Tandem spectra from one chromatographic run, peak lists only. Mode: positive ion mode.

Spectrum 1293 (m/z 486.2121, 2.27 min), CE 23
strong (>30%): 53.987 99.068 207.970

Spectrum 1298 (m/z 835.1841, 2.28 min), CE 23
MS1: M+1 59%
strong (>30%): 599.116 835.183
medium (5-30%): 100.889 239.095 258.819 258.836 600.122 691.827
weak (<5%): 281.763 356.071 480.101 698.992

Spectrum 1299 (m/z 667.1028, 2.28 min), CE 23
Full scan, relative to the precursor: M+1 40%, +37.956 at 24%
strong (>30%): 599.116
medium (5-30%): 90.977 225.810 241.104 445.929 579.137 623.166

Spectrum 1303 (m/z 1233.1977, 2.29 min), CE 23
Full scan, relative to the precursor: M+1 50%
strong (>30%): 599.116
medium (5-30%): 193.050 237.076 600.119 621.162 622.164 657.073 1198.293
weak (<5%): 385.093 429.119 430.121 813.197 1006.242 1154.258

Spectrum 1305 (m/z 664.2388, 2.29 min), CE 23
strong (>30%): 193.050 237.076 577.133 621.158
medium (5-30%): 70.876 73.882 149.024 184.073 245.257 296.292 409.725

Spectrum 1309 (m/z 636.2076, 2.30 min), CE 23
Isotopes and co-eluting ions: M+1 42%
strong (>30%): 184.074 454.909 495.831

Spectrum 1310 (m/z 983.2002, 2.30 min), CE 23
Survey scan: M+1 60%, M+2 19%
strong (>30%): 599.115 600.119
medium (5-30%): 202.066 408.887 468.012 601.122 602.124 748.781 970.590

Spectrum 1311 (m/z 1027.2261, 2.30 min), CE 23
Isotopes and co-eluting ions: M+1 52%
strong (>30%): 599.116 600.119
medium (5-30%): 306.765 308.764 451.103 452.102 453.105 550.801 601.123 822.914 882.880
weak (<5%): 452.761 576.704 859.307

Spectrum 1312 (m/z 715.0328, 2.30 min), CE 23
strong (>30%): 169.130 299.311 341.111 420.106 477.579 526.456 599.117
medium (5-30%): 140.953

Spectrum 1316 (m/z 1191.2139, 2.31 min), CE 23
strong (>30%): 599.116 600.119
medium (5-30%): 601.121
weak (<5%): 185.973 243.805 486.063 1148.656 1165.886

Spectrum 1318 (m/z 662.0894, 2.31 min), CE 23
strong (>30%): 662.089
weak (<5%): 111.992 136.122 158.919 193.049 216.216 236.255 276.147 312.889 366.833 617.603 634.091

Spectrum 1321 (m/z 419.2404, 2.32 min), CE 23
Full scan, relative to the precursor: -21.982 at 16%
strong (>30%): 419.240

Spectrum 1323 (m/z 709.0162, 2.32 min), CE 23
strong (>30%): 599.115 709.016
medium (5-30%): 651.056
weak (<5%): 124.921 255.042 291.922 388.030 525.176 600.117

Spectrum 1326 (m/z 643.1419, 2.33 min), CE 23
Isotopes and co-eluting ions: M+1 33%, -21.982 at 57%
strong (>30%): 643.141

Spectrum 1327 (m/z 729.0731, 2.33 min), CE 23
strong (>30%): 599.115
weak (<5%): 77.901 95.073 251.291 446.982 471.830 600.121 604.913 683.305 711.010

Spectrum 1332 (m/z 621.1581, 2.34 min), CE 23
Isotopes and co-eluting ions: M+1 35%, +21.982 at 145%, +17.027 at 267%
strong (>30%): 621.159
medium (5-30%): 193.050 577.134
weak (<5%): 149.023 237.076

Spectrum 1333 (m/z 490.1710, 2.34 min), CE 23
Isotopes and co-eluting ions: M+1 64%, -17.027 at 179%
strong (>30%): 90.096 104.127 133.140 202.066

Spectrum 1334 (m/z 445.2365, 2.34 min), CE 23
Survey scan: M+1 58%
strong (>30%): 445.237
weak (<5%): 60.014 109.855 123.975 154.970 186.994 235.097 327.140 347.729 359.030 379.942 380.989 404.792 429.118

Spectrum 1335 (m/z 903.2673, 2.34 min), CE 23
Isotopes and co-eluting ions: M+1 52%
strong (>30%): 268.865 326.822 599.116
medium (5-30%): 164.802 202.066 242.146 266.327 600.121 781.862

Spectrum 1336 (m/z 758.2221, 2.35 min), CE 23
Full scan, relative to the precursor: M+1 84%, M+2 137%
strong (>30%): 281.051 299.062 355.070 359.029 415.036 429.088 503.106
medium (5-30%): 149.045 221.085 225.043 239.095 341.018 563.073 758.220

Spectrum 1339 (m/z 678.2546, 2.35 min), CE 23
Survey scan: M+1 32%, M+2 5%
strong (>30%): 88.022 102.128 117.897 143.138 180.834 183.828 279.135 525.192 553.300 556.630 634.062 659.784

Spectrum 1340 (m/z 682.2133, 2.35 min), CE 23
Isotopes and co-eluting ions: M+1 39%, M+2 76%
strong (>30%): 665.186
medium (5-30%): 577.138 599.116
weak (<5%): 148.923 198.020 208.857 294.884 386.153 621.162

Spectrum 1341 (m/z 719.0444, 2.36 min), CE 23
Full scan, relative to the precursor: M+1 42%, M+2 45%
strong (>30%): 599.116
weak (<5%): 78.109 103.075 116.909 142.939 179.105 194.076 217.795 358.101 366.055 478.553 661.091 719.046

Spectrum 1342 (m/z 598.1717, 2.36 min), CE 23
strong (>30%): 581.145
medium (5-30%): 242.990 385.122 415.982 580.141

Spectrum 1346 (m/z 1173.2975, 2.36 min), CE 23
strong (>30%): 599.115 600.119
weak (<5%): 175.828 253.028 310.386 398.280 472.698 540.948 601.124 821.638 923.499 1073.078

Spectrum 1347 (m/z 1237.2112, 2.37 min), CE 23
strong (>30%): 599.116 600.119 661.086
medium (5-30%): 601.122 661.019
weak (<5%): 302.998 458.508 465.438 529.166 541.766 662.095

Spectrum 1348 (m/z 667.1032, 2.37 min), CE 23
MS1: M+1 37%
strong (>30%): 600.119
medium (5-30%): 80.036 90.977 242.107 294.827

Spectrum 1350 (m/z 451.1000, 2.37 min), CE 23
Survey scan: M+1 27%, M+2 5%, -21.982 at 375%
strong (>30%): 451.100

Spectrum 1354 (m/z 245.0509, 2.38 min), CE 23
strong (>30%): 231.035 245.051
medium (5-30%): 123.917 213.024

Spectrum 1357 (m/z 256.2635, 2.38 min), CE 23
strong (>30%): 256.263
weak (<5%): 68.932 94.948 99.117 203.154 232.278 243.016

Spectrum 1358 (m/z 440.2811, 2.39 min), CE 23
strong (>30%): 311.130
medium (5-30%): 440.282
weak (<5%): 103.883 114.106 149.060 394.014 425.949 426.948

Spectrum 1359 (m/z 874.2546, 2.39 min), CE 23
strong (>30%): 857.229
medium (5-30%): 193.050 237.076 599.116 813.205 858.234
weak (<5%): 175.013 317.869 385.093 429.119 580.873 600.117 674.603 683.311

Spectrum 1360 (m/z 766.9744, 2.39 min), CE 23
strong (>30%): 599.116
medium (5-30%): 190.848
weak (<5%): 81.022 167.002 202.066 208.859 453.220 574.512 587.441 600.119 709.016

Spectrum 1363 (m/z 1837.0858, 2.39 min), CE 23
strong (>30%): 599.115 600.119
medium (5-30%): 450.399 601.121
weak (<5%): 177.542 272.995 348.865 404.727 818.748 1057.657 1424.703

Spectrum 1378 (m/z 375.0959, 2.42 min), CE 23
strong (>30%): 291.002
medium (5-30%): 276.986 294.997 309.012
weak (<5%): 111.969 170.088 350.970 375.096

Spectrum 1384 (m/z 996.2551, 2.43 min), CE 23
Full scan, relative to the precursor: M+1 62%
strong (>30%): 193.049 237.076 385.091 429.118 577.133 599.115 600.120 621.160 769.175 961.211
medium (5-30%): 309.314 419.238 455.001 813.203

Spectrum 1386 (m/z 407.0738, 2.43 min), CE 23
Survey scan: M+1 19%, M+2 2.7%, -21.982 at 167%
strong (>30%): 407.074

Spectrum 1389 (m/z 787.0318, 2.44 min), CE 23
strong (>30%): 599.116
medium (5-30%): 193.050 210.906 769.179 770.185
weak (<5%): 102.042 118.085 136.041 330.326 385.094 421.118 639.975

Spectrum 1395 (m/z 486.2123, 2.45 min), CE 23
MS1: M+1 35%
strong (>30%): 150.132 152.192 166.921 287.090 288.079

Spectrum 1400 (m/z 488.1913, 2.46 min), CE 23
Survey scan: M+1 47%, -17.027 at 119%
strong (>30%): 84.889 116.090 128.133 130.946 150.016 161.949 262.944 310.375 326.156 456.885

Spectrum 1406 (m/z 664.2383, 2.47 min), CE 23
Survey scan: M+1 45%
strong (>30%): 193.050 577.135 621.159
medium (5-30%): 184.073 363.882 615.021

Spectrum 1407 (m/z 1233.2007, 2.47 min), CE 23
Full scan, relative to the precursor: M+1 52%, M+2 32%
strong (>30%): 599.115
medium (5-30%): 237.076 429.119 600.120 657.075
weak (<5%): 193.050 577.131 601.125 621.158 622.166 813.198 962.214 1006.248 1198.294

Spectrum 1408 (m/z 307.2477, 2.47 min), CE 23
strong (>30%): 278.984 292.999 303.357
medium (5-30%): 87.057

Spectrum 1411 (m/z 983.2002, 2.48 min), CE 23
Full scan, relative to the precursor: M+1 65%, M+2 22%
strong (>30%): 407.074 599.116
medium (5-30%): 600.122
weak (<5%): 204.037 239.827 281.742 392.665 456.370 624.706

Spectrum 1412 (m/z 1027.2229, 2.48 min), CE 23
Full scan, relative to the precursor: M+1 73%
strong (>30%): 451.100 599.116
medium (5-30%): 600.120 601.121 643.139 781.991 811.591 818.919 819.914 820.911 878.870
weak (<5%): 232.156 395.805 500.798

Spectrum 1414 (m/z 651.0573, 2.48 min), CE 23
strong (>30%): 651.057
weak (<5%): 77.061 106.083 140.094 169.014 211.918 273.168 347.716 449.286 552.071

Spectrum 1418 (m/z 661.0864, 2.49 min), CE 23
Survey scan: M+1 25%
strong (>30%): 661.086
weak (<5%): 82.945 193.050 589.063 633.090

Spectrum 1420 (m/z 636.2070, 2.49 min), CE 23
strong (>30%): 90.921 119.934 184.073 404.939 418.128 466.294 529.607 589.743

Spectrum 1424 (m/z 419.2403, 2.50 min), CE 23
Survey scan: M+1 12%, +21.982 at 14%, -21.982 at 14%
strong (>30%): 419.240

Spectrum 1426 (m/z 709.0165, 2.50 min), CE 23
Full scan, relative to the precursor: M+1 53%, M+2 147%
strong (>30%): 599.116 709.016
medium (5-30%): 651.057
weak (<5%): 202.089 248.076 255.042 351.059 529.604 674.273 686.538

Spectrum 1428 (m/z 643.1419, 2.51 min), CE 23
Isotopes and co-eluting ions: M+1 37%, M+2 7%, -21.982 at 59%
strong (>30%): 643.141

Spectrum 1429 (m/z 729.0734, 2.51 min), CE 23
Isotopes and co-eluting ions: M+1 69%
strong (>30%): 599.116
weak (<5%): 99.132 131.829 137.831 189.099 447.360 600.117

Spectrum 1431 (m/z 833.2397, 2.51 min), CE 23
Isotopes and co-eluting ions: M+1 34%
strong (>30%): 816.211
medium (5-30%): 193.050 194.053 256.821 299.062 355.071 356.070 599.116 600.121 815.209
weak (<5%): 239.095 300.064 340.793 601.125

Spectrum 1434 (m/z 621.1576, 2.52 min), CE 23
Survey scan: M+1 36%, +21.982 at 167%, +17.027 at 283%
strong (>30%): 621.159
medium (5-30%): 193.050 577.134
weak (<5%): 149.023 237.076

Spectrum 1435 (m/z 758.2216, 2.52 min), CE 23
strong (>30%): 281.050 299.062 355.070 359.029 415.036 429.089 503.107
medium (5-30%): 149.045 221.084 225.043 239.096 295.103 341.019 758.223

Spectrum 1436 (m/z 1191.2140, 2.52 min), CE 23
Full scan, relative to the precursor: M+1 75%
strong (>30%): 599.115 600.120
medium (5-30%): 601.121
weak (<5%): 358.876 392.458 432.311

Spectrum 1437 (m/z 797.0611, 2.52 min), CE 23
strong (>30%): 220.935 599.115
medium (5-30%): 90.977 95.964 144.960 182.904 259.300 274.282 355.021 399.409 600.120 729.160

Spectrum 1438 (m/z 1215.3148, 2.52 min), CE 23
strong (>30%): 599.116 600.119
medium (5-30%): 601.120
weak (<5%): 146.040 233.195 666.121 889.084 955.340

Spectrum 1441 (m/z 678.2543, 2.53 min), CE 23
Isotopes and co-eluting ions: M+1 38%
strong (>30%): 102.128 118.917 178.856 375.085

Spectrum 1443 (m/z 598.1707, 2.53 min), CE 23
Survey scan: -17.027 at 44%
strong (>30%): 581.145
medium (5-30%): 102.902 154.909 179.038 319.180 429.231

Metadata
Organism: Homo sapiens
MS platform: Thermo Orbitrap Exploris 240
Treatment: HCMV infection (TB40/E-GFP)
Time: 24 hours post infection
Strain: HFF-hTERT fibroblasts
Material: cultured fibroblast cells
Sample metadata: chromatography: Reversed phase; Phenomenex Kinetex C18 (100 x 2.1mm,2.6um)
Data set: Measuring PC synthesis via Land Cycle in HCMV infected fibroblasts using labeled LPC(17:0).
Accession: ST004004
